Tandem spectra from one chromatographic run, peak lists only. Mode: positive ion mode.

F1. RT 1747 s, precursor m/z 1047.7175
318.148, 0.20
330.172, 0.09
336.160, 0.15
362.202, 0.05
389.213, 0.11
390.210, 0.08
417.217, 0.11
418.208, 0.05
420.201, 0.05
423.322, 0.05
431.230, 0.11
435.234, 0.07
465.207, 0.14
527.266, 0.05
536.302, 0.09
546.270, 0.07
564.286, 0.15
565.309, 0.06
578.294, 0.06
579.340, 0.05
582.296, 1.00
583.303, 0.30
584.303, 0.06
596.307, 0.44
597.299, 0.10
640.505, 0.05
821.539, 0.05
1047.712, 0.61

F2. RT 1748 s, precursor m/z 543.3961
105.074, 0.23
117.086, 0.28
121.064, 0.16
133.082, 0.47
285.280, 0.26
291.229, 0.23
292.059, 0.61
292.232, 0.18
305.239, 0.27
311.183, 0.49
327.201, 0.18
329.309, 0.27
331.252, 0.17
353.303, 1.00
354.316, 0.42
411.313, 0.19
415.258, 0.26
426.112, 0.24
427.112, 0.18
459.283, 0.27
489.301, 0.24
496.411, 0.17
503.301, 0.22
527.393, 0.58
529.367, 0.18
540.511, 0.17
541.358, 0.33
541.524, 0.17

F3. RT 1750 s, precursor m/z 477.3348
95.084, 0.02
105.035, 0.02
126.069, 0.02
133.086, 0.02
264.163, 0.03
271.180, 0.02
272.148, 0.02
280.193, 0.02
295.201, 0.02
311.288, 0.03
321.167, 0.02
345.193, 0.02
347.374, 0.02
406.352, 0.03
407.906, 0.02
434.256, 0.02
439.212, 0.02
441.327, 0.04
442.322, 0.02
445.323, 0.03
457.331, 0.02
458.329, 0.02
459.321, 0.04
461.185, 0.02
462.388, 0.02
475.184, 0.02
475.336, 0.08
477.335, 1.00

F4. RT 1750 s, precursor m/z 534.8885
97.062, 0.37
101.079, 0.38
109.099, 0.35
131.080, 0.32
261.215, 0.38
288.189, 0.30
296.275, 0.30
304.175, 0.41
305.236, 0.34
306.237, 0.41
310.220, 0.30
325.190, 0.30
327.348, 0.31
332.222, 0.37
345.227, 0.70
366.210, 0.38
367.231, 0.30
369.239, 0.31
377.022, 0.30
415.114, 0.38
421.183, 0.41
448.306, 0.40
465.363, 0.31
474.901, 0.42
479.233, 0.40
517.364, 0.38
532.382, 0.50
533.328, 1.00

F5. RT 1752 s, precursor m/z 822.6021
95.078, 0.20
104.099, 0.12
107.081, 0.14
111.077, 0.13
311.152, 0.14
387.251, 0.14
402.302, 0.14
423.309, 0.84
424.168, 0.15
424.304, 0.33
430.915, 0.12
431.304, 0.14
440.372, 0.12
447.453, 0.18
460.325, 0.12
465.054, 0.13
465.470, 0.95
466.464, 0.22
473.237, 0.13
479.377, 0.15
484.461, 0.15
609.504, 0.25
624.371, 0.13
627.519, 0.49
628.567, 0.18
774.343, 0.12
787.401, 0.14
822.592, 1.00

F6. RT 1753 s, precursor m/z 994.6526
283.207, 0.06
325.215, 0.10
328.186, 0.15
329.277, 0.11
338.232, 0.09
342.219, 0.14
343.233, 0.05
395.271, 0.09
396.257, 0.06
413.291, 0.10
424.272, 0.07
438.299, 0.11
441.260, 0.19
442.306, 0.14
455.286, 0.12
456.308, 0.11
468.293, 0.07
526.393, 0.06
541.371, 0.07
550.365, 0.08
554.390, 0.06
556.379, 0.06
623.409, 0.07
639.413, 0.06
669.483, 0.07
671.425, 0.13
672.431, 0.12
994.647, 1.00

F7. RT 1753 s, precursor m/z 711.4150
109.098, 0.04
121.098, 0.05
129.091, 0.02
276.160, 0.02
292.214, 0.03
297.236, 0.03
299.257, 0.14
300.250, 0.02
310.183, 0.02
317.173, 0.04
355.294, 0.05
406.328, 0.03
415.260, 0.03
417.218, 0.05
425.206, 0.05
427.250, 0.05
456.313, 0.03
523.459, 0.09
524.458, 0.03
528.364, 0.02
534.509, 0.02
537.488, 0.05
544.570, 0.02
597.271, 0.03
640.321, 0.02
708.608, 0.02
709.427, 0.09
711.413, 1.00

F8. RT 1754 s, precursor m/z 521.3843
113.062, 0.09
117.109, 0.11
133.087, 0.14
270.072, 0.56
270.251, 0.10
283.191, 0.09
285.274, 0.28
288.085, 1.00
289.074, 0.10
291.211, 0.12
304.138, 0.10
309.190, 0.13
323.286, 0.09
327.199, 0.13
330.125, 0.16
344.073, 0.19
353.300, 0.60
357.145, 0.09
371.239, 0.08
374.129, 0.18
375.164, 0.09
388.777, 0.09
397.241, 0.20
404.133, 0.29
430.256, 0.12
433.295, 0.10
488.378, 0.09
519.325, 0.20

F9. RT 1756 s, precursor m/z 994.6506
267.223, 0.06
285.158, 0.07
297.188, 0.10
312.203, 0.07
324.215, 0.22
328.197, 0.25
338.232, 0.09
342.217, 0.25
343.230, 0.10
346.197, 0.07
357.239, 0.08
395.259, 0.09
441.268, 0.36
442.301, 0.15
443.287, 0.08
455.290, 0.21
465.243, 0.08
483.314, 0.09
508.280, 0.06
511.356, 0.09
525.290, 0.06
550.378, 0.12
569.393, 0.06
623.395, 0.07
671.431, 0.15
672.443, 0.08
763.411, 0.06
994.649, 1.00

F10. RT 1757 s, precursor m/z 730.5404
97.067, 0.02
103.038, 0.16
133.082, 0.04
273.247, 0.03
277.714, 0.04
353.229, 0.02
369.382, 0.02
399.276, 0.03
423.323, 0.04
455.249, 0.03
463.357, 0.04
471.284, 0.03
499.266, 0.02
517.285, 0.43
518.286, 0.05
537.490, 0.02
538.504, 0.09
539.514, 0.02
579.525, 0.03
583.412, 0.04
593.409, 0.02
594.406, 0.03
713.506, 0.06
714.534, 0.04
715.533, 0.02
727.574, 0.03
728.594, 0.08
730.538, 1.00

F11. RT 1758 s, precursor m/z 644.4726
103.040, 0.11
105.076, 0.26
117.087, 0.26
270.025, 0.10
291.214, 0.10
297.160, 0.09
311.176, 0.12
323.167, 0.12
325.220, 0.13
331.199, 0.09
349.270, 0.19
350.266, 0.09
353.275, 0.16
365.248, 0.14
373.250, 0.13
407.303, 0.12
429.228, 0.64
430.239, 0.16
445.358, 0.11
457.231, 0.10
465.348, 0.20
466.335, 0.10
607.437, 0.14
612.533, 0.08
627.457, 0.22
628.202, 0.08
629.459, 0.10
642.472, 1.00

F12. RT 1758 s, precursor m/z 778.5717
95.083, 0.04
111.093, 0.03
121.093, 0.04
129.094, 0.04
147.072, 0.04
148.080, 0.04
277.699, 0.05
291.235, 0.04
296.016, 0.03
299.280, 0.05
307.263, 0.07
351.217, 0.04
355.276, 0.06
399.222, 0.03
408.237, 0.03
423.307, 0.04
464.817, 0.04
482.381, 0.03
550.346, 0.04
569.397, 0.13
570.414, 0.05
606.546, 0.05
627.436, 0.04
718.365, 0.03
745.430, 0.06
761.552, 0.09
762.553, 0.07
778.567, 1.00

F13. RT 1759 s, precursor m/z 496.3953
95.076, 0.28
127.044, 0.24
130.044, 0.39
151.048, 0.20
263.123, 0.19
281.070, 0.19
283.182, 0.62
287.256, 0.34
291.218, 0.25
296.224, 0.20
312.252, 0.20
315.266, 0.20
353.218, 0.21
353.357, 0.21
413.357, 0.25
443.321, 0.19
451.367, 0.23
452.392, 0.87
453.327, 0.21
455.095, 0.22
459.268, 0.31
461.352, 0.45
466.323, 0.23
478.493, 0.23
493.524, 0.20
494.336, 0.70
494.554, 1.00
494.715, 0.21

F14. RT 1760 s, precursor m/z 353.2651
91.050, 0.02
95.111, 0.02
99.088, 0.07
101.056, 0.05
105.068, 0.03
109.096, 0.03
133.090, 0.02
273.104, 0.01
275.171, 0.01
275.826, 0.02
296.294, 0.09
302.288, 0.02
309.207, 0.02
311.277, 0.02
313.215, 0.02
315.807, 0.02
317.242, 0.01
319.310, 0.02
330.336, 0.03
335.132, 0.01
335.320, 0.03
336.249, 0.02
337.237, 0.03
338.296, 0.04
340.053, 0.02
351.191, 0.06
351.284, 0.03
353.266, 1.00

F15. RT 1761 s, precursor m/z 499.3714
105.073, 0.20
120.080, 0.12
133.088, 0.12
135.097, 0.13
262.218, 0.14
287.206, 0.17
291.227, 0.37
292.233, 0.14
301.225, 0.14
349.265, 0.31
355.280, 0.14
357.149, 0.10
397.227, 0.12
401.367, 0.11
415.241, 0.10
429.303, 0.19
433.351, 0.13
444.239, 0.13
448.383, 0.10
452.402, 0.21
454.422, 0.16
461.335, 0.15
465.354, 1.00
466.354, 0.51
483.349, 0.30
485.387, 0.10
496.515, 0.15
497.347, 0.46

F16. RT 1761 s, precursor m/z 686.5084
103.038, 0.16
133.084, 0.03
283.188, 0.03
323.172, 0.02
353.271, 0.18
354.269, 0.10
357.142, 0.03
367.192, 0.02
427.245, 0.03
429.226, 0.03
455.262, 0.05
473.257, 0.60
474.264, 0.12
553.392, 0.02
669.504, 0.03
683.401, 0.03
684.518, 0.05
686.507, 1.00

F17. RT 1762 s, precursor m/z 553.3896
270.035, 0.02
287.192, 0.01
313.179, 0.45
314.190, 0.09
315.169, 0.02
341.185, 0.04
354.200, 0.01
550.373, 0.03
550.615, 0.03
551.341, 0.04
551.631, 0.05
553.392, 1.00

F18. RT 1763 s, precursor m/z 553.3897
102.088, 0.02
103.035, 0.02
283.175, 0.02
287.201, 0.03
313.183, 0.42
314.183, 0.07
315.181, 0.04
327.224, 0.01
341.191, 0.03
342.181, 0.03
354.185, 0.01
371.230, 0.01
451.353, 0.03
537.419, 0.02
550.379, 0.04
550.624, 0.02
551.363, 0.03
551.622, 0.04
553.388, 1.00

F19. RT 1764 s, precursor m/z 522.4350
98.988, 0.09
130.158, 0.17
145.123, 0.40
270.073, 0.59
271.078, 0.05
279.267, 0.05
282.086, 0.05
288.086, 1.00
289.083, 0.07
289.247, 0.06
300.090, 0.22
330.129, 0.21
331.143, 0.05
344.069, 0.10
345.066, 0.06
353.306, 0.66
374.121, 0.05
386.120, 0.05
404.133, 0.13
408.329, 0.05
481.368, 0.27
481.534, 0.05
482.370, 0.10
483.344, 0.11
489.303, 0.06
505.408, 0.05
520.179, 0.53
520.351, 0.10

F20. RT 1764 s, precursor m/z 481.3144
105.059, 0.01
133.097, 0.01
256.305, 0.02
283.174, 0.03
284.190, 0.01
295.068, 0.01
313.278, 0.03
314.271, 0.02
316.229, 0.01
335.261, 0.01
356.243, 0.01
374.159, 0.01
408.340, 0.02
413.182, 0.01
413.298, 0.01
427.367, 0.01
429.334, 0.01
437.253, 0.01
438.350, 0.01
439.291, 0.02
440.305, 0.01
447.304, 0.01
465.373, 0.01
466.377, 0.01
478.338, 0.01
478.865, 0.01
479.346, 0.04
481.317, 1.00

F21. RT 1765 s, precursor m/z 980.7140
101.053, 0.28
268.008, 0.21
277.218, 0.28
330.233, 0.24
345.125, 0.24
357.145, 0.22
385.131, 0.24
423.328, 0.23
429.133, 0.22
441.306, 0.29
442.324, 0.33
446.266, 0.21
479.402, 0.28
481.304, 0.24
520.392, 0.21
523.399, 0.26
524.356, 0.25
549.390, 0.26
559.359, 0.21
579.185, 0.22
591.555, 0.21
623.474, 0.23
653.439, 0.22
802.010, 0.25
851.687, 0.56
852.658, 0.57
915.572, 0.21
980.722, 1.00

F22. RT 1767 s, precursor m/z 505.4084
95.079, 0.09
103.033, 0.08
105.066, 0.11
107.082, 0.09
109.104, 0.08
120.074, 0.07
123.083, 0.07
148.116, 0.14
298.348, 0.06
377.264, 0.07
378.279, 1.00
379.275, 0.34
380.283, 0.09
391.236, 0.14
392.276, 0.14
393.290, 0.10
394.313, 0.06
450.328, 0.21
461.342, 0.08
465.327, 0.16
466.346, 0.08
467.347, 0.12
469.347, 0.07
471.329, 0.11
478.331, 0.17
479.302, 0.07
502.323, 0.06
503.327, 0.24

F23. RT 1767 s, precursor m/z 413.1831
100.107, 0.15
273.028, 1.00
274.038, 0.08
314.068, 0.07
338.351, 0.06
339.339, 0.04
355.370, 0.07
357.139, 0.04
361.323, 0.04
379.336, 0.07
411.392, 0.35
413.189, 0.64

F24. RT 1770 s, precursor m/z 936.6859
123.124, 0.36
126.055, 0.42
267.259, 0.29
269.086, 0.39
286.046, 0.27
292.052, 0.27
303.157, 0.27
319.169, 0.27
333.246, 0.30
350.263, 0.47
357.147, 0.31
423.313, 0.34
424.097, 0.32
480.222, 0.31
491.392, 0.30
542.144, 0.28
543.328, 0.31
553.381, 1.00
554.404, 0.61
626.244, 0.30
628.373, 0.29
658.302, 0.40
694.429, 0.31
737.458, 0.30
742.432, 0.38
743.384, 0.36
876.457, 0.29
907.067, 0.35

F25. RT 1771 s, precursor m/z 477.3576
91.047, 0.27
105.036, 0.24
129.061, 0.14
131.084, 0.13
133.079, 0.28
137.067, 0.35
251.043, 0.22
263.272, 0.12
267.012, 0.13
270.063, 0.14
270.304, 0.12
283.175, 0.22
331.203, 0.14
338.334, 0.12
343.685, 0.13
371.227, 0.14
373.267, 0.12
377.205, 0.17
409.326, 0.13
415.258, 0.21
417.299, 0.15
425.337, 0.12
441.298, 0.18
443.343, 0.16
459.272, 0.35
460.303, 0.15
461.307, 0.14
475.341, 1.00

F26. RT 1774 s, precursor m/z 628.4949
101.056, 0.09
105.072, 0.04
283.266, 0.07
309.200, 0.04
313.268, 0.07
317.242, 0.06
339.207, 0.05
355.211, 0.12
356.101, 0.03
357.154, 0.12
371.111, 0.05
371.229, 0.04
411.359, 0.05
415.252, 1.00
416.257, 0.19
417.267, 0.04
421.323, 0.05
429.381, 0.04
431.314, 0.05
493.123, 0.04
495.315, 0.04
537.465, 0.04
575.402, 0.06
611.429, 0.06
612.462, 0.06
625.411, 0.04
626.576, 0.17
628.499, 0.47

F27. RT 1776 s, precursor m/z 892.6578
100.071, 0.49
137.094, 0.46
345.228, 0.48
356.172, 0.45
375.180, 0.47
381.237, 0.52
387.250, 0.54
398.153, 0.59
423.313, 0.66
429.277, 0.47
438.201, 0.45
487.287, 0.47
504.322, 0.67
505.290, 0.63
505.380, 1.00
521.373, 0.52
553.367, 0.72
554.394, 0.51
575.311, 0.53
588.364, 0.47
630.422, 0.59
649.392, 0.49
665.407, 0.46
679.573, 0.46
753.505, 0.51
789.568, 0.47
877.647, 0.83
885.095, 0.58

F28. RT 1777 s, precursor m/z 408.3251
95.045, 0.12
152.063, 0.08
153.071, 0.10
251.048, 1.00
252.050, 0.18
253.047, 0.03
292.073, 0.05
363.309, 0.10

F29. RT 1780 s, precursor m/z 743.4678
273.038, 0.04
353.264, 0.25
354.278, 0.04
413.185, 1.00
414.188, 0.28
454.216, 0.12
455.206, 0.04
551.496, 0.05
552.506, 0.04

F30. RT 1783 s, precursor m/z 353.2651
95.083, 0.08
105.068, 0.04
111.117, 0.04
121.098, 0.09
123.114, 0.05
127.106, 0.02
266.234, 0.02
270.043, 0.05
270.252, 0.03
275.278, 0.04
278.276, 0.02
301.295, 0.03
302.289, 0.05
308.267, 0.02
311.185, 0.03
319.308, 0.09
320.363, 0.03
335.264, 0.04
336.329, 0.01
337.207, 0.02
337.346, 0.03
338.074, 0.02
338.224, 0.03
338.317, 0.04
339.335, 0.03
351.325, 0.03
351.685, 0.01
353.263, 1.00

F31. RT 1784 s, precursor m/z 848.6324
118.959, 0.17
133.112, 0.21
177.112, 0.17
303.120, 0.17
345.267, 0.23
353.171, 0.18
388.285, 0.18
393.270, 0.17
413.272, 0.21
416.300, 0.18
425.280, 0.24
438.290, 0.38
443.119, 0.23
443.259, 0.27
445.119, 0.18
447.236, 0.18
459.267, 0.30
461.413, 0.21
493.499, 0.55
531.396, 0.18
669.207, 0.17
698.209, 0.21
727.430, 0.20
744.565, 0.18
831.597, 0.25
832.589, 1.00
833.584, 0.33
848.635, 0.87

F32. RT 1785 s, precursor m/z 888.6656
111.070, 0.33
291.211, 0.25
300.221, 0.27
307.756, 0.34
321.248, 0.41
321.732, 0.33
338.251, 0.29
349.262, 0.24
357.150, 0.37
367.335, 0.28
406.341, 0.35
428.296, 0.34
429.333, 0.33
432.233, 0.25
439.424, 0.25
448.223, 0.28
453.232, 0.41
462.305, 0.26
500.277, 0.59
501.329, 1.00
514.406, 0.26
550.557, 0.32
554.379, 0.32
561.398, 0.37
562.369, 0.36
640.519, 0.26
641.525, 0.29
831.507, 0.30

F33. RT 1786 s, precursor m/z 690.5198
91.048, 0.04
105.069, 0.04
119.081, 0.04
269.178, 0.12
287.242, 0.07
291.226, 0.06
292.229, 0.05
293.169, 0.05
297.239, 0.04
305.264, 0.06
335.255, 0.17
338.199, 0.04
355.211, 0.17
356.215, 0.08
357.143, 0.09
358.144, 0.04
359.144, 0.05
399.247, 0.06
481.351, 0.26
482.363, 0.12
539.393, 0.15
540.407, 0.04
553.389, 0.29
554.388, 0.08
673.485, 0.32
674.482, 0.18
688.529, 0.04
690.517, 1.00

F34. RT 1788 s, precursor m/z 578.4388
99.078, 0.12
105.000, 0.15
115.073, 0.21
117.090, 0.51
291.212, 0.78
293.198, 0.14
298.267, 0.13
309.216, 0.12
313.303, 0.19
345.206, 0.67
349.263, 0.30
357.143, 0.19
385.051, 0.14
407.301, 0.56
410.235, 0.12
413.197, 0.13
415.337, 0.15
425.292, 0.21
426.325, 0.13
465.346, 0.39
523.340, 0.14
526.513, 0.15
531.400, 1.00
532.413, 0.29
533.401, 0.15
534.394, 0.12
543.366, 0.16
561.354, 0.13

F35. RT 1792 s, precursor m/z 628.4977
283.264, 0.13
309.196, 0.06
327.201, 0.09
357.142, 0.06
371.227, 0.08
415.253, 1.00
416.257, 0.19
417.254, 0.04
611.470, 0.15
612.476, 0.03
626.350, 0.03
628.499, 0.38

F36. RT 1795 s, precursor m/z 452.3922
133.084, 0.06
273.027, 0.28
302.274, 0.03
413.184, 1.00
414.187, 0.07
435.357, 0.10

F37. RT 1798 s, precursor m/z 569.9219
105.073, 0.20
107.085, 0.20
117.091, 0.19
258.180, 0.16
265.179, 0.15
269.247, 0.82
270.246, 0.23
283.243, 0.33
327.285, 0.14
353.275, 0.26
357.146, 0.15
358.158, 0.45
359.148, 0.15
369.220, 0.29
371.234, 0.74
372.224, 0.18
377.318, 0.16
381.303, 0.25
397.233, 0.18
407.290, 0.19
438.301, 0.14
535.377, 0.14
541.521, 0.15
553.415, 0.41
554.172, 0.16
566.605, 0.17
567.367, 0.25
567.609, 1.00

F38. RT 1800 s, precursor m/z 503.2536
91.052, 0.32
101.056, 0.10
105.064, 0.16
118.088, 0.11
119.080, 0.19
122.061, 0.10
133.097, 0.16
135.085, 0.09
141.114, 0.11
149.095, 0.11
291.228, 0.34
292.223, 0.15
296.064, 0.09
299.299, 0.11
318.188, 0.09
326.969, 0.10
355.234, 0.11
371.220, 0.10
411.359, 0.09
418.216, 0.09
445.989, 0.11
449.229, 0.13
454.264, 0.08
470.357, 0.12
483.346, 0.08
486.351, 0.09
501.169, 0.20
501.370, 1.00

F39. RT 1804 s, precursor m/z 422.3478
87.039, 0.97
88.044, 0.20
89.049, 0.17
103.039, 0.35
104.056, 0.38
129.008, 0.17
147.027, 0.17
149.013, 0.18
156.127, 0.26
163.029, 0.16
271.247, 0.20
290.173, 0.16
297.328, 0.22
319.281, 0.56
320.261, 0.16
321.141, 0.20
357.176, 0.17
359.292, 0.16
363.326, 0.83
377.227, 0.56
377.328, 0.75
379.765, 0.16
380.377, 0.16
383.328, 0.22
394.375, 0.16
405.319, 1.00
406.336, 0.30
420.339, 0.59

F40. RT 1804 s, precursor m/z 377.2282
100.071, 0.10
113.132, 0.03
121.029, 0.03
156.143, 1.00
157.142, 0.18
325.282, 0.03
341.288, 0.04
359.305, 0.04
375.257, 0.04
377.227, 0.11

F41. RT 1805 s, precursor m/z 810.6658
109.094, 0.40
145.127, 0.26
218.161, 0.27
255.225, 0.37
264.058, 0.26
289.234, 1.00
291.217, 0.37
300.214, 0.29
302.210, 0.21
349.297, 0.30
361.299, 0.42
369.356, 0.22
399.207, 0.71
405.205, 0.25
409.198, 0.28
423.309, 0.83
433.175, 0.43
434.189, 0.39
435.162, 0.30
435.322, 0.40
436.333, 0.31
437.273, 0.27
529.079, 0.22
544.528, 0.23
561.745, 0.35
568.337, 0.22
793.615, 0.27
794.642, 0.45

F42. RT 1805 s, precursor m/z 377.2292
100.072, 0.28
156.140, 1.00
157.140, 0.07
377.226, 0.10

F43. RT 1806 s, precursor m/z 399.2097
277.217, 0.01
295.225, 0.01
300.139, 0.01
357.146, 0.03
358.144, 0.01
397.315, 0.01
399.212, 1.00

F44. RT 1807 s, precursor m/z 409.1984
95.048, 0.10
98.977, 0.03
109.102, 0.03
111.108, 0.03
152.054, 0.04
153.073, 0.08
251.047, 1.00
252.053, 0.11
315.295, 0.04
373.349, 0.03
391.346, 0.04
407.294, 0.05

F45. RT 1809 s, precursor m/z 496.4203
270.315, 0.04
283.176, 0.12
494.566, 1.00

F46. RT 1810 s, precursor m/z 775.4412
91.049, 0.04
270.710, 0.05
283.251, 0.04
292.724, 0.05
328.746, 0.04
336.760, 0.12
338.089, 0.04
338.417, 0.04
355.186, 0.04
365.279, 0.04
379.789, 0.04
380.788, 0.06
385.224, 0.04
391.216, 0.04
398.304, 0.04
399.210, 1.00
400.221, 0.18
401.212, 0.21
409.352, 0.04
443.183, 0.04
445.107, 0.04
475.442, 0.05
515.454, 0.04
531.403, 0.06
605.543, 0.20
606.562, 0.05
688.550, 0.04
761.529, 0.06

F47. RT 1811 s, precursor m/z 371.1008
99.089, 0.06
105.073, 0.07
106.091, 0.20
109.121, 0.06
267.006, 0.21
267.974, 0.06
268.984, 0.18
282.267, 0.06
283.032, 0.06
285.012, 0.88
286.026, 0.06
287.008, 0.06
299.070, 0.21
308.025, 0.10
310.017, 0.06
310.226, 0.08
310.303, 0.06
324.319, 0.09
326.024, 0.07
337.194, 0.06
352.312, 0.11
355.069, 1.00
356.073, 0.34
357.057, 0.13
358.102, 0.07
368.417, 0.10
369.293, 0.67
369.422, 0.85

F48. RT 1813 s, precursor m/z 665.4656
163.076, 0.05
283.264, 0.10
309.278, 1.00
310.284, 0.25
311.291, 0.04
357.144, 0.06
663.457, 0.04
665.466, 0.09

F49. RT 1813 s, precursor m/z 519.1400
105.070, 0.12
109.102, 0.13
130.156, 0.53
133.093, 0.11
151.063, 0.09
270.075, 0.84
270.319, 0.19
282.076, 0.09
283.022, 0.12
283.254, 0.21
288.084, 1.00
296.325, 0.14
298.342, 0.16
299.051, 0.37
300.080, 0.11
307.258, 0.27
319.276, 0.15
330.136, 0.29
344.081, 0.20
344.985, 0.11
353.217, 0.24
374.107, 0.17
387.291, 0.09
404.136, 0.12
485.003, 0.09
502.452, 0.10
503.324, 0.12
517.418, 0.30

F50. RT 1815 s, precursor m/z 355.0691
95.085, 0.65
96.038, 0.58
111.083, 0.72
137.113, 0.09
267.008, 0.53
277.227, 0.58
283.004, 0.28
284.998, 0.62
285.993, 0.14
295.281, 0.24
299.280, 0.42
320.954, 0.26
321.277, 1.00
321.759, 0.32
325.141, 0.46
328.264, 0.28
335.241, 0.35
337.308, 0.42
338.311, 0.70
339.261, 0.46
341.201, 0.47
353.353, 0.55

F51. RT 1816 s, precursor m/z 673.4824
117.098, 0.19
175.141, 0.11
255.225, 0.15
270.719, 0.13
284.272, 0.11
285.280, 0.11
291.224, 0.11
311.292, 0.15
329.297, 0.25
349.264, 0.19
358.270, 0.12
369.383, 0.13
373.327, 0.11
399.241, 0.15
407.312, 0.14
411.347, 0.17
441.286, 0.15
459.273, 0.46
460.277, 0.26
465.353, 0.12
466.349, 0.14
467.342, 0.11
521.369, 0.12
622.447, 0.15
655.496, 1.00
656.492, 0.30
657.480, 0.19
671.492, 0.19

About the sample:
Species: Bacteria (unidentified marine isolate)
Mass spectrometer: micrOTOF-Q II
Study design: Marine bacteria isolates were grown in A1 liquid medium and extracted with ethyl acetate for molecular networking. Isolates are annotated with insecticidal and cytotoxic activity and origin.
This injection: medium: A1 liquid medium; method: C18 reverse phase, ESI positive, micrOTOF-Q II; extract: ethyl acetate; insecticidal activity class: C; material: bacterial culture extract
Title: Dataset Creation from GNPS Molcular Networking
